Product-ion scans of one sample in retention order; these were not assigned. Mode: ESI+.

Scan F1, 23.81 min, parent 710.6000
236.181|0.25
237.172|0.04
428.333|0.51
429.415|0.16
446.336|0.31
447.363|0.08
454.347|0.43
455.376|0.21
456.409|0.38
457.379|0.09
472.329|0.36
473.333|0.17
474.389|0.35
475.399|0.10
482.326|0.83
483.333|0.24
500.351|1.00
501.388|0.25
555.341|0.03
569.416|0.33
570.373|0.05

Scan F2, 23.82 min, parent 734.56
236.117|0.39
428.422|0.11
447.364|0.11
452.328|0.11
454.385|0.46
456.371|0.90
457.358|0.29
470.249|0.12
472.388|0.29
473.558|0.11
474.448|1.00
475.417|0.26
478.365|0.56
479.341|0.21
480.390|0.65
481.336|0.22
482.365|0.18
484.399|0.13
496.317|0.36
497.285|0.15
498.355|0.85
499.405|0.29
500.390|0.17
502.390|0.11
503.416|0.09
505.430|0.11
523.429|0.10
593.446|0.20

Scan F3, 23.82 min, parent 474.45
236.191|0.08
455.412|0.11
456.359|1.00
457.436|0.27

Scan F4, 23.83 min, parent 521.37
149.084|0.07
162.995|0.05
192.997|0.04
209.176|0.03
211.137|0.37
219.212|0.25
237.202|1.00
285.279|0.38
293.213|0.09
299.196|0.05
321.284|0.04
447.438|0.10

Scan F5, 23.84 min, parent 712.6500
236.102|0.41
428.347|0.36
429.354|0.37
442.342|0.24
446.336|0.23
447.306|0.28
454.353|0.14
455.492|0.34
456.351|1.00
457.473|0.54
460.387|0.14
470.354|0.46
471.389|0.12
472.431|0.11
473.367|0.27
474.395|0.98
475.395|0.47
482.368|0.28
483.361|0.76
484.361|0.38
488.378|0.48
489.403|0.11
500.406|0.37
501.376|0.93
502.382|0.49
503.476|0.12
570.518|0.33
571.518|0.26

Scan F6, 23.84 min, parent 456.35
144.097|1.00
145.026|0.12
162.127|0.08
163.142|0.04
200.165|0.24
201.170|0.06
368.387|0.05
369.350|0.19
370.341|0.12
411.436|0.15
412.488|0.42
413.430|0.10

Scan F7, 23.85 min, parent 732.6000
236.109|0.70
428.330|0.79
429.337|0.44
446.319|0.85
447.401|0.38
448.381|0.26
452.450|0.45
454.429|0.29
456.404|0.75
470.347|0.33
472.413|0.30
474.357|0.77
475.425|0.19
476.355|0.48
478.358|0.45
480.357|0.86
481.427|0.22
484.390|0.39
494.349|0.25
496.337|0.46
497.443|0.22
498.380|1.00
499.403|0.24
502.344|0.49
503.394|0.28
504.335|0.66
505.427|0.20
522.365|0.67

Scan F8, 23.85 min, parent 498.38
236.153|0.09
479.585|0.16
480.384|1.00
481.493|0.22

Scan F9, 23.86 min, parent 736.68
236.095|0.33
452.357|0.10
454.374|0.20
455.400|0.12
456.389|1.00
457.375|0.44
470.347|0.08
472.405|0.14
473.689|0.12
474.372|0.95
475.386|0.38
479.478|0.17
480.378|0.82
481.391|0.30
482.383|0.20
483.488|0.09
484.379|0.22
485.386|0.08
497.481|0.13
498.405|0.72
499.405|0.29
500.470|0.22
501.450|0.08
502.424|0.25
503.536|0.08
594.508|0.06
595.458|0.35
596.458|0.07

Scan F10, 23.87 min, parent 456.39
143.963|1.00
145.004|0.12
162.024|0.09
200.096|0.20
201.129|0.04
369.234|0.25
370.310|0.07
411.424|0.03
412.406|0.36
413.377|0.20

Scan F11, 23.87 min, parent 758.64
236.111|0.49
428.378|0.16
446.346|0.13
454.381|0.22
456.393|1.00
457.377|0.22
472.404|0.14
474.383|0.99
475.350|0.18
478.343|0.82
479.446|0.36
480.375|0.95
481.362|0.27
482.428|0.16
496.357|0.75
497.412|0.26
498.387|0.77
499.405|0.24
500.478|0.13
502.381|0.74
503.399|0.23
504.365|0.33
505.316|0.18
520.335|0.56
521.346|0.15
522.372|0.39
523.352|0.19
617.445|0.23

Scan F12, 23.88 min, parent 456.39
144.053|1.00
145.072|0.12
162.126|0.09
199.984|0.36
218.127|0.09
369.363|0.25
412.370|0.59
413.424|0.09

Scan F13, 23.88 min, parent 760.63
236.089|0.36
285.244|0.16
313.230|0.20
339.222|0.22
448.289|0.35
456.379|0.25
457.343|0.25
466.326|0.23
474.345|0.25
475.386|0.25
478.335|0.15
479.313|0.16
480.370|1.00
481.409|0.42
496.422|0.16
497.337|0.17
498.386|0.89
499.366|0.40
500.397|0.16
503.348|0.19
504.355|0.18
512.445|0.64
513.504|0.20
521.410|0.16
522.413|0.19
530.388|0.66
531.475|0.19
549.456|0.28

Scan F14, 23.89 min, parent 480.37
143.967|1.00
145.015|0.24
162.134|0.12
200.044|0.27
200.995|0.07
218.183|0.07
392.222|0.04
393.285|0.29
394.274|0.12
435.395|0.10
436.347|0.47
437.498|0.35

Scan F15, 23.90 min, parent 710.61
236.065|0.26
237.166|0.04
428.325|0.54
429.356|0.17
446.323|0.38
447.321|0.11
453.451|0.03
454.415|0.40
455.331|0.27
456.391|0.40
457.454|0.10
472.341|0.43
473.351|0.28
474.408|0.38
475.471|0.14
481.357|0.08
482.387|0.84
483.357|0.24
498.404|0.03
499.557|0.09
500.416|1.00
501.364|0.26
569.368|0.31
570.493|0.06

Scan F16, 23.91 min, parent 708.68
236.165|0.25
428.306|0.40
429.425|0.10
446.391|0.40
447.394|0.09
452.320|0.09
453.236|0.03
454.372|1.00
455.399|0.25
456.405|0.14
457.467|0.04
470.414|0.07
472.339|1.00
473.392|0.21
474.387|0.18
475.427|0.04
480.303|0.35
481.386|0.10
498.392|0.33
499.443|0.09
567.393|0.04

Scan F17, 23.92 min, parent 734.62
236.130|0.40
429.373|0.09
452.333|0.12
453.391|0.10
454.378|0.37
455.396|0.14
456.353|1.00
457.452|0.31
472.369|0.24
473.426|0.13
474.404|0.85
475.365|0.32
478.331|0.62
479.378|0.21
480.335|0.50
481.351|0.30
482.386|0.14
484.447|0.10
485.387|0.10
496.349|0.44
497.368|0.18
498.411|0.63
499.407|0.38
500.420|0.18
502.450|0.12
505.391|0.11
523.350|0.12
593.394|0.15

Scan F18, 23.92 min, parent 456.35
144.057|1.00
144.983|0.13
162.132|0.11
200.137|0.27
201.052|0.04
368.655|0.04
369.390|0.23
370.443|0.08
411.295|0.05
412.452|0.41
413.397|0.09

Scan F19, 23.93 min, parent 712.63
236.100|0.48
237.107|0.11
428.314|0.41
429.326|0.47
442.379|0.24
446.373|0.29
447.384|0.32
454.333|0.18
455.345|0.34
456.387|0.98
457.382|0.46
470.355|0.36
471.544|0.11
472.397|0.15
473.417|0.28
474.367|0.89
475.377|0.47
482.373|0.41
483.405|0.84
484.365|0.43
488.394|0.47
489.396|0.10
500.359|0.52
501.341|1.00
502.413|0.43
503.449|0.09
570.432|0.36
571.486|0.25

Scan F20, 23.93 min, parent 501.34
236.139|0.09
482.340|0.49
483.373|1.00
484.390|0.32

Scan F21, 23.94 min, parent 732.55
236.101|0.63
428.354|0.58
429.337|0.30
446.324|0.54
447.328|0.35
448.337|0.25
452.319|0.51
454.377|0.31
456.362|0.70
457.444|0.15
470.343|0.33
472.357|0.28
474.377|0.66
475.421|0.17
476.327|0.50
478.331|0.42
480.394|0.90
481.361|0.26
484.402|0.29
494.320|0.32
496.378|0.42
497.573|0.19
498.381|1.00
499.370|0.27
502.413|0.44
503.344|0.23
504.367|0.45
522.389|0.41

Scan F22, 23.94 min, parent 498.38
236.186|0.09
479.347|0.11
480.343|1.00
481.474|0.20

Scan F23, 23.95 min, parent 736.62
236.109|0.34
237.203|0.08
452.358|0.11
454.311|0.20
455.480|0.20
456.392|1.00
457.417|0.49
472.360|0.16
473.549|0.16
474.386|0.89
475.360|0.53
478.452|0.13
479.482|0.23
480.370|0.80
481.376|0.38
482.417|0.23
483.420|0.10
484.462|0.21
485.462|0.08
497.377|0.14
498.370|0.71
499.384|0.27
500.395|0.23
501.311|0.11
502.423|0.25
503.497|0.10
594.427|0.07
595.423|0.37

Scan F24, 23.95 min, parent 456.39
144.118|1.00
145.038|0.10
162.084|0.10
200.007|0.28
201.161|0.05
218.165|0.08
369.321|0.25
370.283|0.08
412.448|0.41
413.480|0.18

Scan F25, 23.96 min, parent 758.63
236.171|0.48
454.397|0.16
456.407|0.54
457.365|0.16
472.304|0.15
474.418|0.53
476.394|0.12
477.489|0.13
478.330|0.95
479.339|0.36
480.394|1.00
481.369|0.35
482.440|0.12
496.362|0.91
497.387|0.34
498.369|0.95
499.363|0.33
500.441|0.12
502.279|0.44
503.437|0.14
504.383|0.27
505.366|0.16
520.353|0.32
521.411|0.12
522.410|0.35
523.379|0.20
529.379|0.12
617.370|0.18

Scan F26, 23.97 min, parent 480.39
144.052|1.00
144.951|0.13
162.199|0.12
200.006|0.27
201.157|0.09
218.111|0.05
392.270|0.03
393.362|0.29
394.373|0.05
435.373|0.15
436.429|0.63
437.360|0.19

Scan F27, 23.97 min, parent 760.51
236.120|0.32
285.320|0.22
313.253|0.17
339.386|0.30
448.229|0.26
456.342|0.31
466.333|0.15
474.366|0.34
475.376|0.14
478.289|0.53
479.413|0.23
480.352|1.00
481.374|0.40
482.396|0.13
496.348|0.46
497.381|0.23
498.413|0.96
499.399|0.33
500.376|0.14
502.481|0.20
503.431|0.12
504.372|0.20
512.383|0.40
520.325|0.16
522.381|0.23
530.405|0.43
549.546|0.33
567.374|0.18

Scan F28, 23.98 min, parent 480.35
144.089|1.00
145.085|0.07
162.023|0.10
200.059|0.30
201.135|0.07
218.113|0.03
393.327|0.32
394.305|0.05
435.385|0.08
436.482|0.47
437.507|0.08

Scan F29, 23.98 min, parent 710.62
236.172|0.31
237.115|0.06
428.358|0.62
429.368|0.24
446.312|0.44
447.375|0.17
448.490|0.04
454.402|0.49
455.392|0.30
456.346|0.41
457.353|0.13
471.531|0.04
472.409|0.46
473.388|0.35
474.387|0.38
475.404|0.14
480.319|0.07
481.341|0.14
482.335|0.93
483.454|0.24
498.397|0.08
499.531|0.17
500.400|1.00
501.362|0.26
569.386|0.24
570.486|0.03

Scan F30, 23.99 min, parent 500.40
236.038|0.10
481.346|0.16
482.383|1.00
483.416|0.28

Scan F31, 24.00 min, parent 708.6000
236.132|0.35
237.200|0.04
428.313|0.60
429.305|0.17
446.350|0.56
447.416|0.12
452.318|0.12
453.342|0.05
454.399|0.98
455.370|0.31
456.417|0.18
457.440|0.05
470.358|0.09
471.513|0.06
472.352|1.00
473.373|0.26
474.405|0.19
475.438|0.04
479.587|0.05
480.391|0.52
481.451|0.13
498.389|0.50
499.487|0.12
567.505|0.06

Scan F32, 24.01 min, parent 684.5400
236.146|0.26
237.153|0.05
428.396|0.89
429.367|0.32
442.375|0.16
443.362|0.03
446.362|0.71
447.370|0.27
454.394|0.14
455.491|0.26
456.385|0.90
457.462|0.23
460.396|0.15
461.351|0.03
472.361|0.12
473.458|0.24
474.384|1.00
475.437|0.25
543.414|0.20
544.505|0.04

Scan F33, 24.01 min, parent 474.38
236.169|0.08
455.343|0.22
456.356|1.00
457.432|0.22

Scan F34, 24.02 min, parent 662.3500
507.415|0.17
520.603|0.20
521.474|1.00

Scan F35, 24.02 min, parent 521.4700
149.154|0.10
162.978|0.09
175.122|0.04
177.102|0.04
193.033|0.10
209.085|0.06
211.068|0.55
219.192|0.27
235.275|0.06
237.163|1.00
285.250|0.35
286.333|0.06
293.345|0.12
299.293|0.04
447.422|0.16

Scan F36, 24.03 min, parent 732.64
236.111|0.56
428.404|0.39
429.438|0.30
446.367|0.35
447.369|0.29
448.354|0.19
452.336|0.50
454.345|0.27
456.376|0.67
470.378|0.34
472.399|0.20
474.363|0.69
476.333|0.41
478.368|0.35
479.542|0.17
480.382|0.91
481.365|0.27
484.402|0.19
494.324|0.35
496.334|0.37
497.492|0.19
498.399|1.00
499.430|0.25
502.395|0.29
503.388|0.24
504.366|0.29
521.335|0.17
522.389|0.24

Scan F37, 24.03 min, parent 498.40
236.272|0.08
479.443|0.18
480.367|1.00
481.472|0.25

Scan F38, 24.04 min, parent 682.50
236.095|0.23
428.361|0.81
429.334|0.20
446.333|0.61
447.382|0.15
454.364|0.95
455.358|0.25
472.336|1.00
473.383|0.23

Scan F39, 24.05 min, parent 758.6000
236.142|0.41
454.376|0.16
455.511|0.09
456.351|0.34
472.372|0.10
474.450|0.39
476.332|0.11
477.368|0.15
478.378|0.90
479.437|0.42
480.411|1.00
481.366|0.38
482.383|0.11
494.399|0.11
495.587|0.17
496.369|0.89
497.352|0.34
498.394|0.93
499.435|0.45
502.252|0.29
504.408|0.30
505.464|0.15
520.430|0.24
521.441|0.10
522.434|0.36
523.347|0.16
547.421|0.13
617.439|0.16

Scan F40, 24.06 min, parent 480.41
144.064|1.00
145.077|0.14
162.038|0.11
200.100|0.25
201.072|0.07
392.234|0.14
393.353|0.33
394.239|0.09
435.530|0.45
436.426|0.73
437.415|0.18
452.771|0.03

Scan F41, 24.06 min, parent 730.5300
236.113|0.36
428.311|1.00
429.337|0.22
446.358|0.92
447.367|0.18
448.375|0.05
450.459|0.06
452.388|0.13
454.406|0.13
470.392|0.10
472.470|0.08
476.332|0.16
477.492|0.05
478.351|0.19
479.328|0.05
480.366|0.09
482.412|0.06
494.310|0.14
495.359|0.04
496.387|0.21
497.423|0.07
498.440|0.10
499.475|0.04
500.374|0.09
502.366|0.71
503.377|0.19
520.349|0.42
521.380|0.15

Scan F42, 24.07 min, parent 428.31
144.072|1.00
145.144|0.05
162.071|0.04
200.102|0.19
218.124|0.04
341.203|0.21
342.326|0.04
384.406|0.29
385.395|0.07

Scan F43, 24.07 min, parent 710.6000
236.119|0.37
237.183|0.05
428.368|0.65
429.393|0.35
430.378|0.04
446.383|0.49
447.373|0.28
448.496|0.04
453.363|0.05
454.385|0.50
455.434|0.46
456.369|0.35
457.397|0.18
472.410|0.48
473.347|0.43
474.378|0.41
475.445|0.14
480.396|0.11
481.493|0.26
482.446|0.86
483.406|0.16
498.370|0.09
499.394|0.24
500.417|1.00
501.469|0.21
568.545|0.06
569.448|0.22
570.414|0.03

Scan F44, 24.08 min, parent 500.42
236.160|0.10
481.350|0.27
482.421|1.00
483.407|0.23

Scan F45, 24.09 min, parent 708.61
236.190|0.34
237.153|0.04
428.333|0.73
429.347|0.20
446.373|0.66
447.453|0.18
452.308|0.14
453.359|0.06
454.358|1.00
455.375|0.28
456.355|0.17
457.442|0.05
470.353|0.10
472.402|0.91
473.371|0.23
474.422|0.18
475.491|0.04
479.486|0.07
480.337|0.61
481.346|0.18
497.500|0.04
498.383|0.57
499.358|0.15
567.360|0.07

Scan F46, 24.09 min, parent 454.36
144.024|1.00
145.126|0.07
161.948|0.09
200.146|0.18
218.188|0.04
367.364|0.28
368.350|0.12
410.409|0.38
411.422|0.10

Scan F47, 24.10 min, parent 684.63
236.091|0.31
237.195|0.05
428.349|0.94
429.375|0.41
430.347|0.06
442.375|0.16
443.420|0.04
446.319|0.77
447.331|0.32
448.334|0.04
454.443|0.19
455.480|0.37
456.355|0.96
457.398|0.26
460.375|0.15
461.355|0.04
472.415|0.21
473.400|0.35
474.366|1.00
475.475|0.26
543.402|0.21
544.385|0.04

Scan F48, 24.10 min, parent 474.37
236.193|0.09
455.334|0.34
456.364|1.00
457.467|0.20

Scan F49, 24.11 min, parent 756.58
236.113|0.45
428.339|0.23
446.344|0.18
452.362|0.42
454.418|0.16
470.308|0.22
472.459|0.13
476.402|0.71
477.458|0.24
478.382|0.90
479.476|0.30
480.381|0.89
481.438|0.26
494.407|0.48
495.357|0.21
496.381|0.92
497.466|0.42
498.378|1.00
499.415|0.20
502.400|0.12
504.419|0.50
505.381|0.13
520.363|0.13
522.283|0.75
523.422|0.22
528.333|0.21
546.356|0.17
615.365|0.14

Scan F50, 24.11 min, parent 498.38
236.126|0.08
479.370|0.34
480.371|1.00
481.468|0.20

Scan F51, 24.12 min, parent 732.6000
236.142|0.51
428.314|0.36
429.436|0.24
446.362|0.35
447.378|0.29
452.319|0.55
453.402|0.18
454.377|0.26
456.350|0.57
457.526|0.15
470.345|0.31
472.334|0.22
474.378|0.55
476.325|0.33
478.349|0.35
479.553|0.18
480.398|0.81
481.424|0.26
494.334|0.29
496.367|0.40
497.426|0.22
498.426|1.00
499.414|0.27
502.405|0.21
503.401|0.26
504.332|0.16
521.400|0.15
577.437|0.19

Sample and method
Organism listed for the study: Uncultured marine microbial community
Mass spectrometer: LTQ
Sample: extract: intact polar lipids; setting: water column depth 140 m; method: positive ionization, LTQ; material: marine particulate organic matter
Data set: Intact Polar Lipids from Marine Particulate Org Surface
